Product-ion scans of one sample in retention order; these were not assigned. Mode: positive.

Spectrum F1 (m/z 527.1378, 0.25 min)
138.054	11,
168.066	7,
186.075	4,
191.038	4,
200.043	4,
204.086	9,
245.050	5,
263.060	6,
264.067	13,
279.039	3,
305.071	3,
365.106	14,
381.079	3,
527.138	100

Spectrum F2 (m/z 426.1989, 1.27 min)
123.045	15,
134.073	11,
139.038	43,
140.040	7,
147.043	13,
165.051	6,
180.076	100,
181.080	10,
207.062	7,
208.070	4,
293.161	4

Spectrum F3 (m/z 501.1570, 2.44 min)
96.082	4,
202.144	8,
220.156	11,
246.168	11,
264.179	19,
308.209	19,
309.141	5,
317.087	8,
352.233	32,
353.239	5,
396.259	31,
397.256	5,
440.288	7,
501.157	100

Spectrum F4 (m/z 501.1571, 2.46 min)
70.067	3,
114.092	6,
132.100	3,
185.077	5,
202.142	6,
246.170	4,
264.181	10,
308.205	16,
317.083	2,
352.231	20,
353.238	4,
396.260	13,
440.280	9,
501.157	100

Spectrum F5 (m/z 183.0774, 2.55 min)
98.975	20,
100.990	100,
113.036	24,
117.039	16,
119.002	45,
126.043	23,
137.012	28,
139.053	31,
143.002	19,
145.017	80,
161.012	17,
161.064	15,
163.027	94,
181.037	45

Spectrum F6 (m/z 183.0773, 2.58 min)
97.969	13,
98.975	17,
100.991	85,
113.035	17,
119.001	52,
126.044	32,
137.010	18,
139.051	15,
143.001	17,
145.017	70,
161.011	13,
161.064	23,
163.028	100,
181.038	35

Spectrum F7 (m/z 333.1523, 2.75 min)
84.080	2,
105.034	11,
110.075	2,
131.003	4,
149.012	2,
149.060	28,
150.063	4,
170.059	2,
175.027	2,
287.143	4,
333.151	100

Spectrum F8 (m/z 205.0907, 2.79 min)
100.991	61,
117.038	12,
119.002	45,
126.043	25,
137.012	16,
139.052	35,
143.001	11,
145.017	98,
148.057	14,
161.064	54,
163.027	100,
181.038	42,
183.078	21,
189.043	59

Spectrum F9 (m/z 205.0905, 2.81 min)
100.991	69,
113.035	21,
119.001	32,
126.044	28,
137.012	15,
139.051	36,
143.001	11,
145.017	86,
148.056	18,
161.064	53,
163.028	100,
181.037	39,
183.077	24,
189.043	44

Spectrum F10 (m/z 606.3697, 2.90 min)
211.144	5,
250.092	5,
337.102	14,
363.176	6,
365.135	17,
382.238	9,
426.273	6,
498.326	7,
515.127	5,
525.287	19,
587.254	6,
604.391	32,
606.371	100

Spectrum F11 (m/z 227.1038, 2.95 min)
100.991	56,
119.001	29,
126.044	20,
137.012	13,
139.051	37,
145.017	84,
161.064	57,
163.028	100,
181.038	53,
183.077	31,
189.043	66,
205.090	19,
207.054	81,
225.064	16

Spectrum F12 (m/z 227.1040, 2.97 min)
100.991	59,
113.036	13,
119.002	33,
126.044	22,
139.051	38,
145.017	86,
148.056	24,
161.064	63,
163.028	100,
181.039	41,
183.077	31,
189.043	63,
205.090	28,
207.054	87

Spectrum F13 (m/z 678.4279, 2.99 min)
246.170	6,
290.197	5,
334.223	5,
352.233	4,
365.137	4,
396.259	12,
440.287	18,
441.288	5,
484.312	21,
485.316	6,
528.338	15,
529.345	4,
572.365	6,
678.427	100

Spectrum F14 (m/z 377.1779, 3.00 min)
105.037	5,
131.001	6,
149.012	7,
149.059	16,
331.176	5,
377.179	100

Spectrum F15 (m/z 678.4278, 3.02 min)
290.195	4,
308.206	3,
337.105	6,
352.233	6,
365.134	19,
396.259	10,
397.261	4,
440.287	14,
441.288	4,
484.311	14,
528.339	7,
529.343	3,
616.393	3,
678.425	100

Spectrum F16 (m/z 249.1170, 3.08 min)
100.991	44,
119.002	27,
139.052	29,
145.017	81,
161.065	59,
163.027	100,
181.038	45,
183.077	31,
189.043	83,
205.090	30,
207.054	100,
227.104	37,
233.070	83,
249.116	35

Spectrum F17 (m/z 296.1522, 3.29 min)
126.044	23,
145.017	63,
161.064	68,
163.026	80,
189.043	53,
193.063	32,
207.054	100,
208.056	30,
225.066	39,
233.070	83,
234.074	30,
251.081	86,
252.081	35,
277.096	55

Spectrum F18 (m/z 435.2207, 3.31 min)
148.095	4,
192.123	7,
433.202	12,
435.219	100

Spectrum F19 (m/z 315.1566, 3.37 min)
105.034	43,
145.017	39,
149.059	88,
161.064	38,
163.027	51,
174.072	26,
189.043	57,
207.054	71,
218.098	22,
233.069	84,
251.081	75,
277.096	58,
293.144	40,
315.156	100

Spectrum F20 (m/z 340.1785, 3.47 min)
89.061	30,
105.034	100,
163.076	47,
164.079	18,
181.047	14,
207.054	42,
233.068	18,
245.076	19,
251.080	34,
261.041	16,
277.096	17,
337.670	30,
338.106	20,
340.177	18

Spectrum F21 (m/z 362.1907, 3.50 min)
89.060	29,
105.034	15,
133.086	22,
161.065	13,
177.112	18,
189.042	15,
207.053	22,
233.071	25,
251.080	18,
277.095	24,
359.182	18,
359.684	55,
360.188	18,
362.192	100

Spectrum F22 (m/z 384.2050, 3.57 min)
89.060	20,
133.086	14,
163.027	8,
177.112	11,
189.042	6,
196.085	8,
207.054	10,
233.070	11,
251.079	12,
277.094	7,
381.197	7,
381.698	34,
382.201	7,
384.204	100

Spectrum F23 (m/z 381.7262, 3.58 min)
89.059	89,
133.086	100,
163.029	33,
174.071	52,
181.039	32,
189.043	45,
196.084	53,
207.054	55,
218.097	37,
233.071	52,
251.079	79,
277.099	81,
321.123	36,
359.180	48

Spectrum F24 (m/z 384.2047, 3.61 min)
89.061	36,
119.082	14,
123.041	17,
133.085	46,
177.112	14,
213.162	19,
233.070	17,
277.097	17,
381.194	14,
381.699	23,
382.225	18,
384.203	100

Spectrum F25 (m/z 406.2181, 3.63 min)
89.061	17,
133.085	15,
177.112	10,
195.090	6,
196.086	8,
207.054	9,
233.075	19,
251.080	7,
277.097	9,
381.194	6,
403.211	17,
403.710	25,
404.213	8,
406.218	100

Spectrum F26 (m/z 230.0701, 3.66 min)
77.039	6,
95.050	5,
105.034	100,
106.037	6,
145.017	4,
147.984	4,
149.060	52,
160.991	28,
165.993	9,
179.002	32,
184.005	5,
197.012	37,
202.016	5,
215.024	38

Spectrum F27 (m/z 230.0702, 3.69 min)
77.040	8,
95.048	4,
105.034	100,
106.036	12,
149.060	52,
150.063	11,
160.991	13,
179.001	16,
197.012	23,
202.181	12,
215.022	18

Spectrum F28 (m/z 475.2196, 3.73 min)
130.064	11,
156.082	6,
183.092	28,
184.076	52,
185.079	7,
188.071	10,
211.085	3,
213.124	3,
229.098	100,
230.101	12,
233.079	5,
257.093	3,
279.145	3,
297.161	5

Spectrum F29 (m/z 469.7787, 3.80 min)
87.045	37,
89.060	69,
123.077	33,
133.085	100,
249.116	35,
447.238	27,
467.255	39,
468.258	36

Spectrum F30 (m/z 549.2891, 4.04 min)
123.042	5,
123.083	3,
181.087	2,
233.076	3,
337.104	22,
338.108	5,
365.164	3,
469.158	4,
487.166	7,
546.350	2,
547.266	4,
547.315	4,
547.367	3,
549.289	100

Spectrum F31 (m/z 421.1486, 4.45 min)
109.101	5,
131.003	6,
149.010	7,
199.133	19,
261.109	9,
333.103	5,
419.241	9,
421.148	100

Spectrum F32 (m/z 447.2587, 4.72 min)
123.084	3,
149.025	6,
170.154	4,
193.051	9,
194.054	4,
197.010	3,
237.079	7,
261.114	4,
341.065	3,
359.081	3,
385.096	3,
444.295	100,
445.297	44,
447.259	91

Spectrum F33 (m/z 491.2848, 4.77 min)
211.133	2,
488.321	100,
489.326	42,
491.285	27

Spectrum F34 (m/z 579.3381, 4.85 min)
110.071	1,
123.042	1,
137.055	1,
143.105	1,
149.061	1,
209.082	1,
211.133	2,
337.104	2,
348.193	1,
365.141	1,
544.347	1,
576.374	30,
577.374	10,
579.338	100

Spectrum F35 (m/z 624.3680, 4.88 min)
393.971	2,
455.990	2,
475.996	2,
477.991	4,
540.008	12,
558.018	4,
622.031	100,
624.368	3

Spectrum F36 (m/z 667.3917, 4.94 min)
123.042	8,
124.084	4,
137.058	6,
209.078	5,
211.134	33,
255.122	4,
325.125	4,
337.105	13,
365.140	6,
664.424	18,
665.347	4,
665.385	6,
665.438	10,
667.390	100

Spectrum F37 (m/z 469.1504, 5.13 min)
107.086	5,
123.043	6,
123.082	5,
129.054	8,
169.123	7,
170.153	8,
193.085	8,
197.077	6,
207.054	6,
223.097	6,
233.081	8,
249.111	7,
357.283	8,
469.148	100

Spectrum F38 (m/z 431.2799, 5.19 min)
119.088	4,
137.096	5,
145.019	7,
149.060	4,
159.117	5,
163.028	5,
187.145	5,
189.048	6,
207.056	13,
227.127	5,
355.265	4,
404.239	5,
429.251	5,
431.281	100

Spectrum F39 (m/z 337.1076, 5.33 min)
98.984	69,
123.081	13,
130.996	9,
139.009	12,
171.138	100,
175.027	10,
277.180	9,
335.182	9,
335.221	37,
337.110	48

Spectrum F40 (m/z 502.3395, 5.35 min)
121.062	1,
123.045	4,
151.076	1,
157.018	3,
175.029	2,
209.079	1,
247.089	1,
502.339	100

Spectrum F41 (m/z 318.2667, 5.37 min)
95.088	3,
105.034	5,
109.100	3,
139.008	3,
149.062	15,
150.065	7,
171.139	18,
175.029	3,
212.203	100,
213.207	12

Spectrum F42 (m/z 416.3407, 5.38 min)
85.029	85,
97.103	3,
107.087	3,
135.119	7,
137.132	3,
144.103	15,
149.134	5,
219.212	7,
237.223	9,
283.193	4,
339.256	26,
340.260	3,
414.286	29,
416.341	100

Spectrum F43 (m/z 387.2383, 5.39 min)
85.029	2,
243.123	1,
384.275	14,
385.280	12,
387.238	100

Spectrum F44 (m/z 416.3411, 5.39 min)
85.030	100,
95.088	4,
97.065	6,
113.099	4,
121.102	4,
135.117	5,
137.061	4,
144.105	16,
219.211	5,
237.223	6,
339.253	24,
414.286	21,
414.323	9,
416.341	98

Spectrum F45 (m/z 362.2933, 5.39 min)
171.139	20,
212.202	100,
213.206	12

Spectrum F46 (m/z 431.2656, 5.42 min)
287.149	1,
413.305	1,
428.302	17,
429.305	7,
431.265	100

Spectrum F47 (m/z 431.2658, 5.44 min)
145.102	1,
217.106	1,
287.149	1,
413.308	2,
414.314	1,
428.302	22,
429.306	11,
431.266	100

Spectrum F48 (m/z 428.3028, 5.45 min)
171.139	84,
172.142	7,
287.150	3,
413.307	4,
428.302	100

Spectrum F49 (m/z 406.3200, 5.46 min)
171.140	58,
172.143	3,
212.203	100,
213.205	19

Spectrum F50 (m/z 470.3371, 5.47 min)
171.139	100,
172.142	15,
212.202	3

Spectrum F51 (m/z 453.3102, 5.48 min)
171.139	100,
172.143	13,
212.203	25,
213.206	6

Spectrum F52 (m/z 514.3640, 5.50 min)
89.061	2,
133.087	3,
171.139	100,
172.143	13

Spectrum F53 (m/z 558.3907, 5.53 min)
133.087	4,
171.140	100,
172.143	12

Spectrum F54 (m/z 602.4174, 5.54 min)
89.061	3,
133.087	5,
171.140	100,
172.143	11

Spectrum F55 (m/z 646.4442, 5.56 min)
89.061	4,
133.087	6,
171.140	100,
172.143	11

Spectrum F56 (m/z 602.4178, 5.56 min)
89.061	4,
133.087	5,
171.139	100,
172.143	13

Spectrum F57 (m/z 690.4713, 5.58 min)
89.061	3,
133.087	6,
171.140	100,
172.143	13,
177.114	3,
215.167	3,
690.471	2

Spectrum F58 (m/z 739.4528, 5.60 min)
123.044	1,
137.059	1,
171.139	3,
172.142	2,
267.122	1,
739.453	100

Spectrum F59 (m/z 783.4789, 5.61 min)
133.087	1,
171.140	4,
172.141	2,
173.145	1,
279.182	1,
339.200	1,
661.293	1,
721.314	2,
722.322	1,
780.524	1,
781.334	6,
783.479	100

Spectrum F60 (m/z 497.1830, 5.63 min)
123.045	3,
129.054	4,
137.059	3,
165.090	3,
171.140	12,
172.144	3,
212.202	6,
233.081	36,
234.082	6,
277.071	11,
381.096	22,
382.101	8,
495.271	3,
497.182	100

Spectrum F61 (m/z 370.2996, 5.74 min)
85.030	100,
86.033	5,
97.066	5,
109.103	4,
121.103	8,
135.118	9,
144.103	16,
145.106	3,
157.018	3,
191.181	7,
209.193	6,
268.268	6,
311.222	5,
370.300	40

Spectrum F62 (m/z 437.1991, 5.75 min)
107.085	7,
119.086	5,
123.043	5,
139.009	6,
157.019	7,
169.050	4,
253.198	5,
255.213	7,
283.241	10,
303.123	5,
417.341	14,
418.340	5,
435.276	11,
437.198	100

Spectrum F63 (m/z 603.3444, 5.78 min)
97.103	14,
125.097	47,
137.060	14,
143.106	11,
153.095	18,
171.105	26,
189.115	31,
227.131	100,
228.135	24,
245.141	12,
397.228	54,
415.237	41,
585.335	15,
601.383	12

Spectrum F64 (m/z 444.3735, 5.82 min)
85.030	70,
86.032	4,
121.102	3,
123.081	4,
139.009	3,
144.105	7,
175.031	5,
265.256	4,
283.192	5,
297.211	5,
367.288	13,
368.293	3,
442.315	3,
444.374	100

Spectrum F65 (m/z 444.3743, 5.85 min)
85.030	21,
135.119	2,
144.102	3,
157.018	4,
173.083	3,
243.057	2,
261.110	2,
367.288	7,
428.219	2,
442.320	100,
444.373	29

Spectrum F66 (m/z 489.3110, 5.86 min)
123.043	2,
157.021	2,
173.080	5,
217.106	3,
486.346	100,
487.349	47,
489.308	12

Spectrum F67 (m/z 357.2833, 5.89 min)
105.035	5,
121.030	4,
135.119	4,
161.132	3,
163.077	4,
179.070	2,
187.153	2,
354.265	25,
355.269	100

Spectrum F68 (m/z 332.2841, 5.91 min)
105.035	15,
149.061	35,
150.065	3,
150.114	3,
160.993	3,
179.004	3,
197.015	3,
215.025	4,
226.219	100,
227.222	12

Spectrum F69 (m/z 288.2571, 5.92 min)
105.033	7,
106.088	6,
160.992	10,
179.003	9,
197.018	11,
215.022	5,
226.220	100,
227.222	9

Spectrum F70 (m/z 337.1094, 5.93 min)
77.040	3,
105.035	59,
106.038	12,
149.061	39,
150.065	12,
160.993	15,
161.997	4,
179.004	17,
180.007	4,
197.015	25,
198.018	4,
215.026	22,
216.029	7,
337.108	100

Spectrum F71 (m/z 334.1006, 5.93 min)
105.035	56,
106.038	4,
149.061	100,
150.065	8,
160.993	9,
179.004	11,
197.014	13,
215.025	13,
226.219	19,
227.222	3,
267.057	2

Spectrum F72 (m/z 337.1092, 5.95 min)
105.035	77,
106.038	16,
149.062	43,
150.064	15,
160.993	18,
161.997	5,
179.004	22,
180.008	7,
197.015	25,
198.019	7,
215.026	30,
216.027	6,
285.069	4,
337.109	100

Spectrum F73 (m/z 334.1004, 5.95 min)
105.035	56,
106.039	4,
149.062	100,
150.065	8,
160.993	10,
179.004	12,
197.015	14,
215.025	13,
226.219	8

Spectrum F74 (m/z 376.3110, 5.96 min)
105.035	4,
149.061	17,
150.065	2,
194.141	3,
226.219	100,
227.223	14

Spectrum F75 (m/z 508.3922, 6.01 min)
149.061	2,
195.090	11,
226.219	100,
227.223	19,
326.221	3

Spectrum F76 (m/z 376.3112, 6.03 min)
105.035	9,
149.062	32,
150.065	4,
194.140	3,
226.220	100,
227.222	14

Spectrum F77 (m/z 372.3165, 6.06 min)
85.030	78,
86.032	3,
105.035	23,
109.102	4,
144.104	16,
149.061	81,
150.067	5,
194.141	3,
197.014	2,
211.208	6,
215.028	2,
226.220	100,
313.241	9,
372.316	36

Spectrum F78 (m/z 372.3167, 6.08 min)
85.030	63,
86.035	7,
95.086	7,
97.103	9,
105.036	28,
123.082	4,
144.104	8,
149.061	100,
150.064	10,
179.003	4,
226.220	80,
227.223	5,
313.240	7,
372.314	28

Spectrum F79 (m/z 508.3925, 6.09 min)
105.036	2,
149.061	5,
171.139	2,
195.090	14,
226.220	100,
227.223	17,
326.224	3,
337.110	4

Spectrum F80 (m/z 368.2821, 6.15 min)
85.030	3,
98.985	18,
121.063	3,
139.008	3,
156.146	3,
157.020	4,
179.068	2,
199.172	55,
200.173	9,
368.283	100

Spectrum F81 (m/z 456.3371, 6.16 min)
123.045	1,
123.082	1,
199.172	20,
200.174	3,
217.108	2,
287.152	1,
456.337	100

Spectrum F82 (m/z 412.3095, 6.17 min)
105.035	2,
149.062	1,
161.066	1,
199.172	52,
200.176	7,
209.082	1,
243.122	2,
412.309	100

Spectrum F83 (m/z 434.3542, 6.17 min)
199.172	100,
200.175	11,
226.220	5,
240.236	78,
241.239	12

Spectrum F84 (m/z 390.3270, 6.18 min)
105.034	3,
123.082	3,
161.067	2,
189.046	3,
197.014	2,
199.172	95,
200.177	6,
208.156	3,
215.030	3,
226.221	20,
227.222	6,
240.236	100,
241.240	24

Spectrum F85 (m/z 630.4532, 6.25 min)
89.062	3,
123.044	2,
133.089	4,
179.070	2,
181.086	2,
199.172	100,
200.175	15,
630.457	2

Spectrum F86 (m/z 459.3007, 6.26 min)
121.064	2,
123.043	2,
137.104	1,
139.008	1,
149.013	1,
151.112	1,
165.094	2,
181.085	2,
199.172	3,
207.065	1,
251.086	1,
456.337	19,
457.340	6,
459.300	100

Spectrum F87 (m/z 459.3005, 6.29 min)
123.043	3,
137.060	2,
149.061	4,
157.020	2,
165.093	3,
175.029	2,
195.100	2,
199.173	3,
227.061	2,
255.126	2,
456.297	3,
456.338	13,
457.341	4,
459.301	100

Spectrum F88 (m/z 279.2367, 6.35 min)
67.056	33,
79.056	19,
81.072	74,
82.077	9,
91.056	10,
93.071	15,
95.087	100,
96.092	10,
105.072	16,
107.087	10,
109.103	71,
123.119	31,
133.103	10,
137.135	9

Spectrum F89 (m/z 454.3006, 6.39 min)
105.036	7,
121.066	5,
123.042	8,
137.061	9,
139.077	5,
157.020	8,
175.030	6,
193.085	7,
209.082	5,
237.109	6,
282.283	14,
283.293	5,
313.278	100,
314.282	26

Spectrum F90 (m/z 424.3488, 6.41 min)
81.073	8,
85.030	100,
86.035	8,
107.088	12,
123.043	10,
123.119	13,
144.105	19,
157.021	13,
171.030	10,
175.033	7,
193.088	10,
237.114	7,
263.239	7,
424.349	100

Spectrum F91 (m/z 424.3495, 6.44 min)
85.030	78,
86.033	5,
95.088	4,
121.103	4,
123.120	4,
133.103	4,
139.008	7,
144.105	18,
147.122	5,
161.137	4,
189.050	4,
223.095	4,
237.117	7,
424.350	100

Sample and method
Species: Homo sapiens
MS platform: maXis
Clinical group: preterm infant
Method: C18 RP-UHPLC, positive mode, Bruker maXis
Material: infant stool
Title: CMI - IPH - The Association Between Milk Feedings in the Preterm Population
